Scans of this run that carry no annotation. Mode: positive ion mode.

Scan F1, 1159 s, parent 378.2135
MAJOR [over 30%]	99.065 157.047 343.194 360.317 361.208
MODERATE [5 to 30%]	97.082 111.053 113.128 115.036 123.089 141.075 195.235 248.206 318.113

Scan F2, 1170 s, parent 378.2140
MAJOR [over 30%]	99.010 360.329 361.232
MODERATE [5 to 30%]	97.129 111.076 113.140 115.108 141.150 157.166 195.158 248.228 318.204 343.245 359.327

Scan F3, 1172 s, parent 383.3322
MAJOR [over 30%]	365.318
MODERATE [5 to 30%]	123.043 137.159 157.185 163.159 211.164 247.241 251.174 253.143 281.294 295.163 323.253 337.277 347.185

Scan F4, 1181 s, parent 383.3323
MAJOR [over 30%]	365.296
MODERATE [5 to 30%]	123.068 137.022 157.062 183.089 239.157 247.291 253.112 295.120 309.166 323.169 337.320 347.227 366.132

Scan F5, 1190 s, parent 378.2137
MAJOR [over 30%]	157.106 360.279 361.225
MODERATE [5 to 30%]	95.093 111.142 113.059 115.119 123.148 171.134 195.151 248.089 318.243 343.242 359.339

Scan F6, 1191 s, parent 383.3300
MAJOR [over 30%]	365.261
MODERATE [5 to 30%]	123.017 137.072 157.084 163.199 239.220 247.309 253.082 295.099 309.201 323.137 325.232 337.291 347.220

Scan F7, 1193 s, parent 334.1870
MAJOR [over 30%]	101.094 299.081 316.384 317.174
MODERATE [5 to 30%]	99.080 113.076 115.149 131.162 149.066 169.098 171.108 215.208 257.171 274.154

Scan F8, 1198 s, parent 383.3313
MAJOR [over 30%]	365.276
MODERATE [5 to 30%]	123.094 137.023 157.142 163.117 239.214 253.035 269.001 295.193 309.225 323.107 325.214 337.185 347.323

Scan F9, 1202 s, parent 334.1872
MAJOR [over 30%]	316.259 317.149
MODERATE [5 to 30%]	97.119 99.093 101.083 109.125 115.137 141.178 167.137 169.161 171.145 215.225 274.084 299.168

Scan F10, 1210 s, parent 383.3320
MAJOR [over 30%]	365.313
MODERATE [5 to 30%]	123.101 137.016 157.094 163.144 239.203 247.246 251.146 253.188 267.213 295.141 323.166 325.373 347.209

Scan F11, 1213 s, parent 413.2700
MAJOR [over 30%]	301.099 313.117 395.284
MODERATE [5 to 30%]	171.016 223.093 225.171 255.234 281.100 283.084 325.009 353.128 367.161 394.432
MINOR [up to 5%]	396.276

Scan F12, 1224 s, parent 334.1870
MAJOR [over 30%]	316.213 317.140
MODERATE [5 to 30%]	97.108 101.125 109.120 115.136 123.150 157.043 169.059 171.160 204.090 215.192 271.084 275.978

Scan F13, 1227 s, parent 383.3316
MAJOR [over 30%]	383.327
MODERATE [5 to 30%]	365.245
MINOR [up to 5%]	123.065 157.046 163.078 239.224 253.104 295.248 309.257 323.189 325.237 327.221 337.256 347.251

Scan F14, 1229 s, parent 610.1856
MAJOR [over 30%]	355.071
MODERATE [5 to 30%]	149.046 221.085 239.096 267.000 281.052 285.011 299.063 400.987 415.038
MINOR [up to 5%]	418.997

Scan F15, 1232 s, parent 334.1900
MAJOR [over 30%]	316.140 317.117
MODERATE [5 to 30%]	97.131 101.095 113.143 115.086 131.057 149.182 157.136 169.137 171.045 215.154 274.294 299.212

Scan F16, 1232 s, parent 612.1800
MAJOR [over 30%]	221.085 355.072 356.073 357.069
MODERATE [5 to 30%]	149.046 239.096 255.233 281.052 283.049 283.264 285.011 287.008 299.063 402.985

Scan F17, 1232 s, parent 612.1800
MAJOR [over 30%]	355.093 356.083 357.078
MODERATE [5 to 30%]	255.268 283.232 373.194 579.183 594.592 595.435
MINOR [up to 5%]	221.055 281.068 593.656

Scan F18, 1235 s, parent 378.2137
MAJOR [over 30%]	157.122 318.077 343.267 360.297 361.223
MODERATE [5 to 30%]	101.118 113.138 115.066 141.138 195.224 248.124 290.158 334.291 359.408

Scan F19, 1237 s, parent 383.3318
MAJOR [over 30%]	365.234
MODERATE [5 to 30%]	123.009 157.168 163.062 209.130 247.269 253.070 267.250 295.204 309.149 323.181 327.138 337.251 347.310

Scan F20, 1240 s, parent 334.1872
MAJOR [over 30%]	215.158 316.260 317.163
MODERATE [5 to 30%]	97.066 101.083 115.133 123.136 131.023 157.164 167.125 171.182 203.220 274.296 299.238

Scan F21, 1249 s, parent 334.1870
MAJOR [over 30%]	316.334 317.164
MODERATE [5 to 30%]	97.109 101.064 109.150 113.065 157.096 167.146 169.151 171.068 215.121 257.133 274.180 299.144

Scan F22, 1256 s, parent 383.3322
MAJOR [over 30%]	365.285
MODERATE [5 to 30%]	123.143 137.078 157.066 163.142 239.141 247.247 253.137 271.172 295.246 323.166 327.121 337.247 347.334

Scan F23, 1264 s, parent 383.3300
MAJOR [over 30%]	327.094 365.288
MODERATE [5 to 30%]	253.052 295.140 323.146 324.974
MINOR [up to 5%]	123.081 157.119 247.186

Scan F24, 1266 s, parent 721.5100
MAJOR [over 30%]	97.854 99.944 133.150 251.125 306.856 399.137 451.200 533.431 598.025

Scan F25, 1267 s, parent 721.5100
MAJOR [over 30%]	283.301 477.275 591.315 661.266 703.508
MODERATE [5 to 30%]	255.294 464.429 563.306 574.563 607.551 633.559 663.319 694.577 702.739

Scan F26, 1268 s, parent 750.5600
MAJOR [over 30%]	663.469 732.508 733.507
MODERATE [5 to 30%]	284.281 312.353 620.451 665.187 688.612 689.791 690.497 691.505 714.654 715.579 731.605

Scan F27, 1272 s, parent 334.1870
MAJOR [over 30%]	101.038 169.120 171.115 215.140 316.194 317.151
MODERATE [5 to 30%]	109.135 113.061 115.124 123.086 149.173 157.149 167.160 299.187

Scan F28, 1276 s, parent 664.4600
MAJOR [over 30%]	496.271 552.334 608.397
MODERATE [5 to 30%]	495.268 551.331 607.394 664.462

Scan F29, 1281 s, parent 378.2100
MAJOR [over 30%]	318.101 343.152 360.282 361.208
MODERATE [5 to 30%]	95.122 97.090 99.104 113.094 115.029 123.162 141.126 157.104 195.202 248.259

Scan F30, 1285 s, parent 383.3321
MAJOR [over 30%]	383.332
MODERATE [5 to 30%]	327.097 365.271
MINOR [up to 5%]	123.060 157.110 163.157 211.127 247.243 253.102 271.218 295.146 323.216 325.185 347.322

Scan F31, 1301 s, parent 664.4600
MAJOR [over 30%]	608.439
MODERATE [5 to 30%]	552.374 607.635

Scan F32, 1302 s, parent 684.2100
MAJOR [over 30%]	221.086 341.020 355.072 359.030 429.091
MODERATE [5 to 30%]	149.046 225.044 239.096 281.052 285.011 295.104 299.063 400.987 475.006

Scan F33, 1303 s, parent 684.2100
MAJOR [over 30%]	429.072
MODERATE [5 to 30%]	341.049 355.092

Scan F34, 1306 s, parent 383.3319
MAJOR [over 30%]	327.108 365.245
MODERATE [5 to 30%]	123.048 137.098 157.148 163.149 239.169 253.172 295.084 323.203 325.238 337.277 347.219 366.334

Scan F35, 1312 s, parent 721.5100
MAJOR [over 30%]	99.044 122.081 123.042 123.081 133.086 169.048 195.101 197.079 235.133 283.261 284.270 464.308 467.124 694.601

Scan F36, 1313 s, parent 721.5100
MAJOR [over 30%]	661.386 663.404 694.728 702.772 703.486 704.567
MODERATE [5 to 30%]	283.198 465.329 475.227 563.323 591.318 607.443 647.324 685.445

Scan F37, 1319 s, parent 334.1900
MAJOR [over 30%]	215.193 316.140 317.212
MODERATE [5 to 30%]	97.069 101.041 111.096 113.119 115.071 157.204 169.157 171.130 203.219 274.119 299.252

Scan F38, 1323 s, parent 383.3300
MAJOR [over 30%]	327.105 365.253
MODERATE [5 to 30%]	157.150 163.120 209.083 239.207 247.217 253.163 295.139 323.217 325.126 337.251 347.233 366.276

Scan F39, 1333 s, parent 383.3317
MAJOR [over 30%]	383.336
MODERATE [5 to 30%]	327.069 365.254
MINOR [up to 5%]	137.017 157.075 163.125 239.082 247.300 253.230 295.171 323.120 325.271 337.251 347.248

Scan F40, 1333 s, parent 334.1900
MAJOR [over 30%]	97.065 215.128
MODERATE [5 to 30%]	91.053 99.044 101.060 113.060 115.076 131.071 157.086 169.086 286.882 303.920 316.223 321.685

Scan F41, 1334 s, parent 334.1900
MAJOR [over 30%]	215.127 316.260 317.237
MODERATE [5 to 30%]	99.098 101.127 109.131 113.049 115.101 123.128 131.113 157.103 171.153 274.176 299.289

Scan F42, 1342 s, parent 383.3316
MAJOR [over 30%]	327.072 365.234
MODERATE [5 to 30%]	123.034 157.150 163.165 183.084 239.174 247.287 253.092 295.137 323.128 325.185 337.283 347.200

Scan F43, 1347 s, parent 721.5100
MAJOR [over 30%]	721.511
MODERATE [5 to 30%]	465.294 591.393 661.492 694.651 703.586
MINOR [up to 5%]	549.328 551.512 633.509 660.813 662.872 663.506 702.699 704.568

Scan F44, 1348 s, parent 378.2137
MAJOR [over 30%]	99.070 318.000 360.280 361.284
MODERATE [5 to 30%]	97.102 101.042 115.069 123.002 141.146 157.046 248.169 319.098 342.203 343.191

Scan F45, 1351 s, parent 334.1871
MAJOR [over 30%]	215.140 316.185 317.227
MODERATE [5 to 30%]	97.100 101.102 111.105 113.111 115.157 149.178 157.083 169.221 171.114 257.193 299.007

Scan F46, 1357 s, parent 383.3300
MAJOR [over 30%]	327.188 365.263
MODERATE [5 to 30%]	123.070 157.106 239.277 247.199 251.102 253.159 295.151 323.161 325.230 337.368 347.376 366.138

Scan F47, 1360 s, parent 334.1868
MAJOR [over 30%]	215.200 316.259 317.165
MODERATE [5 to 30%]	97.115 99.129 101.135 113.032 115.066 123.074 157.152 171.073 271.057 274.245 298.885

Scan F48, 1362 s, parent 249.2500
MAJOR [over 30%]	118.104 132.121
MODERATE [5 to 30%]	231.125
MINOR [up to 5%]	203.111

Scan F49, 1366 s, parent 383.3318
MAJOR [over 30%]	327.107 365.284
MODERATE [5 to 30%]	123.067 157.184 225.215 239.177 247.258 253.190 295.272 309.289 323.219 325.232 337.271 347.178

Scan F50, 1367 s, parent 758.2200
MAJOR [over 30%]	149.046 221.086 281.052 299.063 341.019 355.072 359.030 415.038 429.091
MODERATE [5 to 30%]	147.066 167.056 225.044 239.096 503.110

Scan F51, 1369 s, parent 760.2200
MAJOR [over 30%]	149.046 184.074 221.085 281.052 282.053 283.049 299.063 301.060 341.020 343.017 355.072 359.030 415.038 417.036

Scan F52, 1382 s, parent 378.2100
MAJOR [over 30%]	99.005 318.067 360.274 361.174
MODERATE [5 to 30%]	97.093 101.092 111.117 113.101 115.132 141.125 157.103 319.160 320.209 343.175

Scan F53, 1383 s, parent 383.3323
MAJOR [over 30%]	327.086 365.297
MODERATE [5 to 30%]	123.151 157.170 163.163 239.157 247.271 253.132 295.176 309.241 323.177 325.212 337.369 347.232

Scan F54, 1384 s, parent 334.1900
MAJOR [over 30%]	215.209 316.280 317.219
MODERATE [5 to 30%]	99.131 113.105 115.093 141.136 149.132 157.170 169.147 171.161 274.137 275.190 299.226

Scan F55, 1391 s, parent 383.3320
MAJOR [over 30%]	327.110 365.291
MODERATE [5 to 30%]	123.067 137.055 163.171 239.235 251.219 253.188 295.153 309.133 323.190 325.210 337.270 347.261

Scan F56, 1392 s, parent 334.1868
MAJOR [over 30%]	215.105 316.169 317.072
MODERATE [5 to 30%]	97.111 99.101 101.028 109.106 149.193 157.133 169.181 171.115 202.228 274.302 299.155

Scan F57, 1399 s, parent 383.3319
MAJOR [over 30%]	383.332
MODERATE [5 to 30%]	327.080 365.262
MINOR [up to 5%]	123.025 157.045 163.192 247.270 251.161 253.118 295.251 309.175 323.168 337.220 347.254

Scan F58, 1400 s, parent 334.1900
MAJOR [over 30%]	169.162 215.125 299.228 316.181 317.265
MODERATE [5 to 30%]	99.047 101.067 109.146 113.141 115.118 157.025 171.210 274.160 288.117

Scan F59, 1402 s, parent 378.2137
MAJOR [over 30%]	95.085 99.044 109.046 141.090 146.041 202.801 213.228 263.179 277.119 282.336 360.115 360.169 360.253 360.314

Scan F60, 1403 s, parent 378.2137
MAJOR [over 30%]	99.056 318.210 360.234 361.162
MODERATE [5 to 30%]	97.045 101.076 113.027 115.156 123.141 157.089 195.134 342.293 343.126 359.326

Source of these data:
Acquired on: LTQ Velos ETD
This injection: run type: blank; method: LC-MS/MS lipidomics, positive mode
Dataset: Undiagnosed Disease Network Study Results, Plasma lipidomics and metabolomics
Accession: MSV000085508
